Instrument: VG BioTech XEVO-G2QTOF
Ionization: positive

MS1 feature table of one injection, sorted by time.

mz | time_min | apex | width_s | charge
721.390 | 10.99 | 8.4e2 | 1 | -
110.020 | 10.99 | 4.8e2 | 2 | -
255.233 | 10.99 | 5.3e2 | 3 | -
381.344 | 11.00 | 4.0e2 | 1 | -
547.357 | 11.00 | 3.6e2 | 1 | -
639.303 | 11.00 | 4.9e2 | 1 | -
265.250 | 11.00 | 4.6e2 | 1 | -
767.489 | 11.00 | 3.5e2 | 1 | -
654.331 | 11.00 | 8.4e2 | 1 | 1
224.165 | 11.00 | 5.4e2 | 7 | -
591.377 | 11.00 | 4.1e2 | 0 | -
377.197 | 11.00 | 3.7e2 | 2 | -
251.185 | 11.00 | 3.6e2 | 3 | -
170.099 | 11.00 | 3.5e2 | 1 | -
317.206 | 11.00 | 5.5e2 | 1 | -
451.288 | 11.00 | 4.7e2 | 2 | -
282.251 | 11.00 | 3.7e2 | 1 | -
354.408 | 11.00 | 5.6e2 | 2 | -
778.243 | 11.00 | 5.1e2 | 1 | -
747.424 | 11.00 | 4.6e2 | 1 | -
291.194 | 11.00 | 3.7e2 | 1 | -
333.302 | 11.01 | 4.8e2 | 1 | -
391.282 | 11.01 | 4.3e2 | 1 | -
421.349 | 11.01 | 4.2e2 | 1 | -
265.255 | 11.01 | 3.8e2 | 1 | -
600.414 | 11.01 | 7.9e2 | 2 | -
693.198 | 11.01 | 5.4e2 | 1 | -
163.110 | 11.01 | 5.0e2 | 1 | -
679.441 | 11.01 | 4.7e2 | 1 | -
627.665 | 11.01 | 4.0e2 | 1 | -
723.480 | 11.01 | 3.6e2 | 1 | -
778.256 | 11.01 | 9.0e2 | 1 | 1
153.129 | 11.01 | 5.6e2 | 1 | -
354.401 | 11.01 | 4.0e2 | 0 | -
284.266 | 11.01 | 8.2e2 | 1 | -
299.201 | 11.01 | 6.4e2 | 3 | -
752.215 | 11.01 | 5.7e2 | 2 | -
598.628 | 11.01 | 4.1e2 | 2 | -
738.248 | 11.01 | 4.0e2 | 1 | -
722.372 | 11.01 | 3.8e2 | 1 | -
421.356 | 11.01 | 3.7e2 | 1 | -
711.207 | 11.01 | 3.7e2 | 2 | -
136.023 | 11.01 | 3.5e2 | 2 | -
235.183 | 11.01 | 3.4e2 | 2 | -
503.344 | 11.02 | 5.4e2 | 2 | -
710.228 | 11.02 | 5.3e2 | 1 | -
249.152 | 11.02 | 4.1e2 | 2 | -
635.419 | 11.02 | 3.8e2 | 1 | -
764.235 | 11.02 | 3.6e2 | 1 | -
335.196 | 11.02 | 3.5e2 | 1 | -
731.149 | 11.02 | 7.5e2 | 2 | -
333.297 | 11.02 | 4.8e2 | 1 | -
547.367 | 11.02 | 4.4e2 | 1 | -
731.115 | 11.02 | 4.1e2 | 1 | -
356.356 | 11.02 | 6.1e2 | 1 | -
607.289 | 11.02 | 4.8e2 | 1 | -
289.179 | 11.02 | 4.8e2 | 1 | -
763.243 | 11.02 | 4.7e2 | 1 | -
124.087 | 11.02 | 4.0e2 | 3 | -
391.294 | 11.02 | 3.8e2 | 1 | -
268.080 | 11.02 | 3.7e2 | 1 | -
171.145 | 11.02 | 8.7e2 | 1 | -
710.210 | 11.02 | 8.5e2 | 2 | 1
316.201 | 11.02 | 6.1e2 | 3 | -
747.408 | 11.02 | 5.8e2 | 1 | -
377.329 | 11.02 | 5.1e2 | 1 | -
282.248 | 11.02 | 3.9e2 | 1 | -
759.412 | 11.02 | 3.9e2 | 1 | -
482.407 | 11.02 | 3.6e2 | 1 | -
616.391 | 11.03 | 5.0e2 | 2 | -
171.149 | 11.03 | 9.5e2 | 1 | -
747.394 | 11.03 | 3.9e2 | 1 | -
617.426 | 11.03 | 8.9e2 | 3 | -
599.418 | 11.03 | 8.9e2 | 1 | -
268.268 | 11.03 | 4.6e2 | 1 | -
611.325 | 11.03 | 4.3e2 | 1 | -
153.139 | 11.03 | 3.7e2 | 1 | -
235.135 | 11.03 | 4.2e2 | 3 | -
599.398 | 11.04 | 5.3e2 | 1 | -
354.400 | 11.04 | 4.1e2 | 1 | -
171.145 | 11.04 | 8.6e2 | 1 | -
279.234 | 11.04 | 5.2e2 | 2 | -
459.312 | 11.04 | 4.7e2 | 1 | -
482.409 | 11.04 | 4.1e2 | 3 | 1
242.283 | 11.04 | 3.4e2 | 1 | -
356.351 | 11.04 | 6.1e2 | 2 | -
282.252 | 11.04 | 3.9e2 | 1 | -
245.121 | 11.04 | 4.0e2 | 1 | -
268.273 | 11.04 | 3.8e2 | 1 | -
316.205 | 11.04 | 3.6e2 | 1 | -
268.084 | 11.04 | 3.5e2 | 1 | -
438.375 | 11.05 | 3.6e2 | 1 | -
293.214 | 11.05 | 3.4e2 | 3 | -
171.152 | 11.05 | 6.9e2 | 1 | -
693.173 | 11.05 | 4.6e2 | 1 | -
284.263 | 11.05 | 4.1e2 | 2 | -
297.245 | 11.05 | 3.7e2 | 1 | -
377.329 | 11.05 | 6.1e2 | 1 | -
459.303 | 11.05 | 4.7e2 | 1 | -
563.196 | 11.05 | 4.6e2 | 1 | -
626.657 | 11.05 | 3.8e2 | 1 | -
617.408 | 11.05 | 5.6e2 | 1 | -
794.230 | 11.05 | 3.6e2 | 1 | -
616.421 | 11.05 | 8.0e2 | 1 | -
599.402 | 11.05 | 7.9e2 | 1 | -
255.234 | 11.05 | 4.6e2 | 1 | -
381.348 | 11.05 | 3.8e2 | 0 | -
415.285 | 11.06 | 4.9e2 | 2 | -
289.178 | 11.06 | 3.4e2 | 2 | -
391.284 | 11.06 | 4.3e2 | 3 | -
710.210 | 11.06 | 4.3e2 | 2 | -
438.381 | 11.06 | 3.7e2 | 1 | -
251.188 | 11.06 | 3.6e2 | 1 | -
315.255 | 11.06 | 5.1e2 | 1 | -
142.096 | 11.06 | 3.9e2 | 3 | -
236.147 | 11.06 | 3.7e2 | 2 | -
617.418 | 11.06 | 5.2e2 | 1 | -
381.352 | 11.06 | 4.9e2 | 1 | -
341.211 | 11.06 | 4.8e2 | 1 | -
187.126 | 11.06 | 4.8e2 | 1 | -
255.230 | 11.06 | 4.2e2 | 3 | -
609.305 | 11.06 | 3.8e2 | 2 | -
525.227 | 11.06 | 3.8e2 | 1 | -
377.330 | 11.07 | 6.6e2 | 1 | -
315.201 | 11.07 | 5.0e2 | 3 | -
635.417 | 11.07 | 3.7e2 | 2 | -
600.412 | 11.07 | 6.0e2 | 2 | -
279.235 | 11.07 | 4.1e2 | 1 | -
153.143 | 11.07 | 3.8e2 | 2 | -
254.156 | 11.07 | 3.6e2 | 1 | -
547.361 | 11.07 | 4.6e2 | 1 | -
170.098 | 11.07 | 4.1e2 | 2 | -
235.183 | 11.07 | 4.1e2 | 1 | -
136.023 | 11.07 | 3.4e2 | 3 | -
621.254 | 11.07 | 3.8e2 | 1 | -
415.280 | 11.08 | 4.4e2 | 1 | -
153.135 | 11.08 | 4.9e2 | 1 | -
503.332 | 11.08 | 3.9e2 | 1 | -
279.231 | 11.08 | 4.3e2 | 4 | -
149.023 | 11.08 | 6.6e2 | 2 | -
794.244 | 11.08 | 6.1e2 | 1 | -
600.404 | 11.08 | 5.1e2 | 1 | -
255.233 | 11.08 | 3.7e2 | 2 | -
381.242 | 11.08 | 8.2e2 | 1 | -
153.139 | 11.08 | 5.2e2 | 3 | -
240.160 | 11.08 | 4.0e2 | 3 | -
271.280 | 11.09 | 5.4e2 | 1 | -
271.286 | 11.09 | 4.7e2 | 2 | -
171.150 | 11.09 | 9.6e2 | 7 | -
297.245 | 11.09 | 3.7e2 | 1 | -
617.421 | 11.09 | 3.5e2 | 1 | -
660.234 | 11.10 | 7.1e2 | 1 | -
235.180 | 11.10 | 4.5e2 | 1 | -
611.313 | 11.10 | 3.7e2 | 2 | -
149.019 | 11.10 | 4.4e2 | 1 | -
170.096 | 11.10 | 5.0e2 | 1 | -
660.227 | 11.11 | 8.9e2 | 2 | -
1240.529 | 11.11 | 7.7e2 | 2 | -
245.114 | 11.11 | 5.4e2 | 3 | -
1240.503 | 11.11 | 4.6e2 | 1 | -
637.270 | 11.11 | 3.7e2 | 3 | -
1280.499 | 11.11 | 3.8e2 | 2 | 1
339.255 | 11.11 | 8.6e2 | 2 | 1
153.139 | 11.11 | 7.8e2 | 2 | -
149.024 | 11.11 | 6.4e2 | 1 | -
1243.577 | 11.11 | 5.1e2 | 1 | -
284.291 | 11.12 | 8.3e2 | 1 | -
130.159 | 11.12 | 5.0e2 | 5 | -
391.275 | 11.12 | 3.4e2 | 2 | -
616.405 | 11.12 | 7.2e2 | 1 | -
315.197 | 11.12 | 4.5e2 | 1 | -
153.128 | 11.12 | 3.5e2 | 1 | -
793.260 | 11.12 | 5.2e2 | 2 | -
600.422 | 11.12 | 4.9e2 | 1 | -
381.241 | 11.12 | 4.8e2 | 1 | -
236.142 | 11.12 | 4.0e2 | 1 | -
338.338 | 11.12 | 4.6e2 | 1 | -
265.253 | 11.13 | 6.7e2 | 2 | -
270.281 | 11.13 | 5.4e2 | 2 | -
617.420 | 11.13 | 4.5e2 | 3 | -
104.110 | 11.13 | 3.9e2 | 1 | -
284.295 | 11.13 | 5.6e2 | 1 | -
371.099 | 11.13 | 4.4e2 | 2 | -
381.354 | 11.13 | 3.8e2 | 1 | -
283.260 | 11.14 | 6.2e2 | 2 | -
170.095 | 11.14 | 3.9e2 | 1 | -
207.160 | 11.14 | 7.2e2 | 8 | -
235.181 | 11.14 | 4.3e2 | 2 | -
111.019 | 11.14 | 5.6e2 | 2 | -
245.118 | 11.15 | 4.9e2 | 2 | -
381.239 | 11.15 | 4.3e2 | 2 | 1
397.169 | 11.15 | 3.6e2 | 1 | -
315.195 | 11.15 | 3.6e2 | 1 | -
240.158 | 11.15 | 3.4e2 | 2 | -
267.264 | 11.15 | 4.9e2 | 1 | 1
617.407 | 11.15 | 4.2e2 | 1 | -
354.409 | 11.16 | 6.1e2 | 4 | -
799.436 | 11.16 | 3.4e2 | 3 | -
661.419 | 11.16 | 5.6e2 | 1 | 1
623.293 | 11.16 | 5.5e2 | 2 | -
381.359 | 11.16 | 3.6e2 | 2 | -
659.231 | 11.16 | 6.4e2 | 1 | -
601.411 | 11.16 | 4.3e2 | 1 | -
781.508 | 11.16 | 4.3e2 | 2 | -
187.126 | 11.16 | 4.2e2 | 1 | -
235.184 | 11.17 | 3.7e2 | 1 | -
224.167 | 11.17 | 8.3e2 | 2 | -
381.245 | 11.17 | 3.8e2 | 1 | -
801.445 | 11.17 | 3.4e2 | 2 | -
289.144 | 11.17 | 4.0e2 | 2 | -
622.264 | 11.18 | 9.7e2 | 1 | -
245.113 | 11.18 | 5.1e2 | 4 | -
142.123 | 11.18 | 5.1e2 | 3 | -
590.244 | 11.18 | 5.3e2 | 1 | -
641.256 | 11.18 | 4.6e2 | 1 | -
637.268 | 11.19 | 7.8e2 | 3 | 1
632.246 | 11.19 | 3.8e2 | 1 | -
240.162 | 11.19 | 4.7e2 | 1 | -
236.145 | 11.19 | 4.4e2 | 2 | -
283.266 | 11.19 | 4.1e2 | 1 | -
657.258 | 11.19 | 3.8e2 | 2 | -
245.116 | 11.19 | 5.5e2 | 1 | -
226.180 | 11.19 | 4.8e2 | 1 | -
279.233 | 11.19 | 3.7e2 | 1 | -
641.270 | 11.19 | 3.5e2 | 1 | -
228.200 | 11.19 | 4.1e2 | 1 | -
615.398 | 11.19 | 3.7e2 | 1 | -
182.190 | 11.19 | 3.5e2 | 3 | -
628.500 | 11.20 | 4.1e2 | 2 | -
240.159 | 11.20 | 3.7e2 | 1 | -
631.233 | 11.20 | 8.4e2 | 3 | 1
590.252 | 11.20 | 7.1e2 | 2 | -
235.181 | 11.20 | 5.1e2 | 1 | -
622.278 | 11.20 | 4.2e2 | 2 | -
591.261 | 11.20 | 7.2e2 | 1 | -
631.223 | 11.20 | 6.2e2 | 1 | 1
591.274 | 11.21 | 4.6e2 | 2 | -
605.393 | 11.21 | 4.1e2 | 1 | -
272.276 | 11.21 | 9.0e2 | 2 | -
142.097 | 11.21 | 4.0e2 | 1 | -
254.156 | 11.21 | 3.9e2 | 2 | -
605.414 | 11.21 | 3.4e2 | 1 | -
142.124 | 11.21 | 4.8e2 | 2 | -
235.185 | 11.21 | 3.7e2 | 1 | -
451.286 | 11.22 | 4.2e2 | 1 | -
605.403 | 11.22 | 3.7e2 | 1 | -
124.087 | 11.22 | 5.5e2 | 2 | -
299.207 | 11.22 | 8.0e2 | 1 | -
517.350 | 11.22 | 4.1e2 | 2 | -
540.444 | 11.22 | 3.9e2 | 1 | -
617.422 | 11.22 | 4.1e2 | 3 | 1
354.414 | 11.23 | 5.3e2 | 2 | -
601.414 | 11.23 | 4.6e2 | 2 | -
605.416 | 11.23 | 3.4e2 | 2 | -
128.107 | 11.23 | 4.9e2 | 1 | -
473.319 | 11.23 | 4.6e2 | 1 | -
649.432 | 11.23 | 4.0e2 | 1 | -
391.344 | 11.23 | 3.7e2 | 2 | -
615.408 | 11.23 | 9.1e2 | 1 | -
207.158 | 11.23 | 4.1e2 | 1 | -
383.258 | 11.23 | 3.5e2 | 1 | -
299.700 | 11.23 | 7.9e2 | 1 | -
207.161 | 11.23 | 6.2e2 | 1 | -
163.113 | 11.23 | 5.3e2 | 3 | -
662.419 | 11.23 | 6.7e2 | 2 | 1
615.402 | 11.23 | 6.4e2 | 3 | 1
289.145 | 11.23 | 5.2e2 | 2 | -
315.193 | 11.23 | 5.2e2 | 1 | -
435.291 | 11.23 | 4.5e2 | 1 | 1
391.337 | 11.24 | 4.3e2 | 1 | -
381.243 | 11.24 | 6.4e2 | 3 | -
662.406 | 11.24 | 6.2e2 | 1 | -
473.329 | 11.24 | 4.7e2 | 1 | -
616.422 | 11.24 | 3.8e2 | 1 | -
467.282 | 11.24 | 3.5e2 | 2 | -
284.331 | 11.24 | 4.0e2 | 1 | -
299.697 | 11.24 | 5.9e2 | 1 | -
182.126 | 11.24 | 3.5e2 | 2 | -
349.178 | 11.25 | 3.5e2 | 1 | -
451.281 | 11.25 | 6.8e2 | 2 | -
429.305 | 11.25 | 3.6e2 | 1 | -
496.415 | 11.25 | 3.6e2 | 1 | -
517.346 | 11.25 | 3.5e2 | 1 | -
616.401 | 11.25 | 4.0e2 | 2 | -
281.246 | 11.25 | 4.0e2 | 2 | -
649.419 | 11.25 | 3.8e2 | 1 | -
111.020 | 11.25 | 4.5e2 | 3 | -
224.165 | 11.26 | 8.2e2 | 9 | -
242.284 | 11.26 | 4.0e2 | 2 | -
235.180 | 11.26 | 4.7e2 | 4 | -
381.237 | 11.26 | 3.7e2 | 1 | -
182.189 | 11.26 | 3.5e2 | 2 | -
130.160 | 11.26 | 7.2e2 | 6 | -
245.119 | 11.26 | 6.2e2 | 1 | -
240.162 | 11.26 | 3.9e2 | 1 | -
621.276 | 11.27 | 4.1e2 | 1 | -
149.022 | 11.27 | 3.6e2 | 5 | -
589.245 | 11.27 | 7.0e2 | 1 | -
254.156 | 11.27 | 5.8e2 | 1 | -
621.265 | 11.27 | 4.8e2 | 1 | -
271.278 | 11.27 | 4.6e2 | 1 | -
525.220 | 11.27 | 4.2e2 | 2 | -
801.455 | 11.27 | 4.2e2 | 3 | 1
171.150 | 11.28 | 7.5e2 | 3 | -
130.157 | 11.28 | 4.1e2 | 1 | -
801.444 | 11.29 | 3.9e2 | 1 | -
589.245 | 11.29 | 6.3e2 | 1 | -
423.303 | 11.29 | 5.2e2 | 1 | -
829.496 | 11.29 | 3.5e2 | 1 | -
224.165 | 11.29 | 6.9e2 | 1 | -
153.138 | 11.30 | 7.3e2 | 3 | -
594.282 | 11.30 | 3.9e2 | 1 | -
829.486 | 11.30 | 3.6e2 | 1 | -
245.115 | 11.30 | 8.3e2 | 4 | -
171.149 | 11.30 | 6.8e2 | 7 | -
254.155 | 11.30 | 3.5e2 | 1 | -
600.403 | 11.30 | 8.2e2 | 1 | -
827.465 | 11.30 | 5.9e2 | 1 | 1
349.172 | 11.31 | 3.4e2 | 1 | -
662.412 | 11.31 | 7.5e2 | 2 | -
112.087 | 11.31 | 5.2e2 | 1 | -
354.414 | 11.31 | 3.8e2 | 1 | -
615.416 | 11.31 | 6.4e2 | 1 | 1
451.290 | 11.31 | 4.3e2 | 2 | -
615.407 | 11.32 | 6.8e2 | 2 | -
224.168 | 11.32 | 6.5e2 | 1 | -
237.151 | 11.32 | 3.6e2 | 1 | -
289.140 | 11.32 | 6.8e2 | 1 | -
315.196 | 11.32 | 5.0e2 | 1 | -
480.277 | 11.32 | 4.2e2 | 2 | -
104.107 | 11.32 | 8.2e2 | 8 | -
163.110 | 11.32 | 3.6e2 | 3 | -
235.181 | 11.33 | 4.4e2 | 1 | -
649.127 | 11.33 | 3.9e2 | 1 | -
111.020 | 11.33 | 4.6e2 | 2 | -
245.113 | 11.33 | 6.2e2 | 2 | -
662.419 | 11.33 | 6.2e2 | 1 | -
354.409 | 11.33 | 6.1e2 | 3 | -
207.163 | 11.33 | 4.9e2 | 0 | -
289.148 | 11.33 | 3.9e2 | 1 | -
589.241 | 11.33 | 4.9e2 | 1 | -
271.274 | 11.33 | 3.6e2 | 1 | -
163.114 | 11.33 | 3.5e2 | 3 | -
299.702 | 11.33 | 8.5e2 | 2 | -
381.244 | 11.33 | 6.4e2 | 4 | -
451.275 | 11.33 | 4.1e2 | 1 | -
593.276 | 11.33 | 5.2e2 | 2 | -
827.485 | 11.33 | 3.5e2 | 1 | 1
349.177 | 11.34 | 5.3e2 | 3 | -
142.123 | 11.34 | 6.7e2 | 2 | -
236.147 | 11.34 | 4.1e2 | 1 | -
479.269 | 11.34 | 5.2e2 | 0 | -
315.199 | 11.34 | 3.6e2 | 1 | -
289.142 | 11.34 | 6.5e2 | 2 | -
224.165 | 11.35 | 8.5e2 | 3 | -
335.198 | 11.35 | 5.6e2 | 1 | -
367.196 | 11.35 | 4.2e2 | 2 | -
338.350 | 11.35 | 8.3e2 | 1 | -
149.023 | 11.35 | 3.6e2 | 2 | -
240.159 | 11.35 | 4.5e2 | 1 | -
615.401 | 11.35 | 5.8e2 | 1 | -
124.085 | 11.35 | 5.5e2 | 1 | -
381.168 | 11.35 | 3.8e2 | 3 | -
367.182 | 11.36 | 5.0e2 | 1 | -
299.705 | 11.36 | 4.9e2 | 1 | 2
399.200 | 11.36 | 4.4e2 | 2 | -
207.158 | 11.36 | 4.3e2 | 1 | -
353.211 | 11.36 | 3.5e2 | 2 | -
235.181 | 11.36 | 4.5e2 | 1 | -
181.126 | 11.36 | 5.2e2 | 1 | -
170.096 | 11.36 | 3.6e2 | 1 | -
224.167 | 11.36 | 6.4e2 | 3 | -
367.280 | 11.36 | 6.1e2 | 1 | -
354.406 | 11.36 | 5.3e2 | 1 | -
351.193 | 11.37 | 4.3e2 | 4 | -
242.288 | 11.37 | 3.7e2 | 3 | -
367.286 | 11.37 | 8.5e2 | 2 | -
615.415 | 11.37 | 3.5e2 | 1 | -
351.188 | 11.37 | 4.2e2 | 1 | -
526.227 | 11.37 | 4.0e2 | 1 | -
367.188 | 11.37 | 5.2e2 | 1 | -
365.171 | 11.37 | 4.8e2 | 1 | -
236.147 | 11.37 | 4.3e2 | 1 | -
363.155 | 11.37 | 3.5e2 | 2 | -
240.162 | 11.37 | 4.2e2 | 2 | -
233.081 | 11.37 | 3.4e2 | 2 | -
600.413 | 11.38 | 5.4e2 | 1 | -
354.409 | 11.38 | 5.3e2 | 2 | -
599.399 | 11.38 | 5.3e2 | 2 | -
207.160 | 11.38 | 4.3e2 | 1 | -
187.126 | 11.39 | 3.5e2 | 1 | -
655.290 | 11.39 | 7.7e2 | 1 | -
652.288 | 11.39 | 6.1e2 | 1 | -
567.417 | 11.39 | 5.4e2 | 1 | -
1253.552 | 11.39 | 6.6e2 | 1 | -
671.266 | 11.40 | 5.1e2 | 4 | 1
640.273 | 11.40 | 4.7e2 | 3 | -
673.294 | 11.40 | 4.3e2 | 1 | -
1254.527 | 11.40 | 6.9e2 | 1 | 1
648.253 | 11.40 | 5.9e2 | 1 | -
